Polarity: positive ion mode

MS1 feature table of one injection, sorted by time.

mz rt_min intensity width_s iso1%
231.910 3.22 6.7e3 4 -
735.068 3.22 6.3e3 2 130
430.242 3.22 1.0e4 2 24
548.792 3.22 6.7e3 2 69
279.096 3.23 7.1e3 2 25
673.812 3.23 3.1e3 3 55
689.901 3.24 6.5e3 2 68
576.071 3.24 4.6e3 3 87
282.903 3.25 4.6e3 7 -
671.846 3.26 3.8e3 3 68
580.309 3.26 3.4e3 2 75
339.048 3.26 1.5e4 3 15
633.338 3.26 1.0e4 3 54
641.322 3.26 9.9e3 2 62
450.041 3.26 8.0e3 3 19
215.050 3.26 7.7e3 2 -
427.885 3.26 7.7e3 2 71
562.358 3.26 6.0e3 4 29
584.342 3.26 4.3e3 3 35
472.021 3.26 3.8e3 3 -
563.809 3.26 3.5e3 2 51
259.203 3.27 1.5e4 2 -
279.092 3.27 7.6e3 4 -
718.026 3.27 6.7e3 2 109
676.594 3.28 3.6e3 3 56
676.846 3.28 3.1e3 2 -
553.780 3.29 6.3e3 3 38
553.529 3.29 5.6e3 3 74
554.028 3.29 4.3e3 3 -
736.446 3.30 1.2e4 2 32
758.427 3.30 1.1e4 3 34
203.063 3.30 9.9e3 4 -
737.447 3.30 4.4e3 4 -
256.168 3.30 3.5e3 2 -
299.109 3.31 1.8e4 3 12
315.077 3.31 4.4e3 2 -
176.554 3.31 3.6e3 174 -
741.708 3.31 4.9e3 2 117
285.131 3.32 1.8e4 2 13
602.851 3.32 4.6e3 2 71
369.145 3.33 4.4e3 2 -
597.566 3.33 4.3e3 2 -
597.319 3.33 3.5e3 2 75
987.476 3.33 2.6e4 2 83
185.115 3.33 2.2e4 2 -
743.395 3.33 1.5e4 2 112
988.229 3.33 1.4e4 3 -
987.225 3.33 1.1e4 2 -
769.518 3.33 7.1e3 2 -
797.973 3.33 5.4e3 2 -
247.086 3.33 5.3e3 3 -
797.774 3.33 4.6e3 2 -
798.174 3.33 4.3e3 2 -
659.824 3.33 4.2e3 3 -
996.963 3.33 4.2e3 2 94
996.708 3.33 3.8e3 3 118
790.384 3.33 3.6e3 2 -
790.183 3.33 3.3e3 2 -
756.376 3.33 3.3e3 2 -
798.373 3.33 3.2e3 3 -
705.224 3.34 1.4e4 3 -
846.065 3.34 1.2e4 4 -
714.726 3.34 8.2e3 5 -
766.776 3.34 3.9e3 5 -
952.408 3.34 3.2e3 3 -
705.392 3.34 8.4e3 3 -
231.910 3.34 6.2e3 2 -
952.635 3.34 4.1e3 2 -
830.679 3.34 3.2e3 3 -
769.244 3.35 1.7e4 4 -
576.807 3.35 9.8e3 2 -
846.167 3.35 9.4e3 5 -
614.329 3.35 8.8e3 3 30
558.363 3.35 8.5e3 4 28
857.470 3.35 6.5e3 3 -
769.426 3.35 9.8e3 3 -
772.443 3.35 9.3e3 2 37
939.847 3.35 5.9e3 5 -
857.572 3.35 5.9e3 3 -
651.132 3.35 5.5e3 4 -
952.743 3.35 4.0e3 5 -
952.517 3.35 3.9e3 3 -
830.427 3.35 3.5e3 1 -
592.370 3.36 9.8e3 3 28
952.526 3.36 4.9e3 4 -
779.792 3.36 4.8e3 4 -
939.739 3.36 4.6e3 4 -
732.453 3.36 4.5e3 3 44
846.469 3.36 3.3e3 4 -
240.150 3.36 2.0e4 2 18
536.280 3.36 1.7e4 2 61
678.850 3.36 1.4e4 2 75
857.371 3.36 6.8e3 3 -
846.366 3.36 4.6e3 3 -
282.907 3.36 4.4e3 2 -
769.608 3.36 4.1e3 2 -
939.958 3.37 7.1e3 7 -
231.907 3.37 6.3e3 3 -
940.182 3.37 5.7e3 6 -
940.069 3.37 7.4e3 6 -
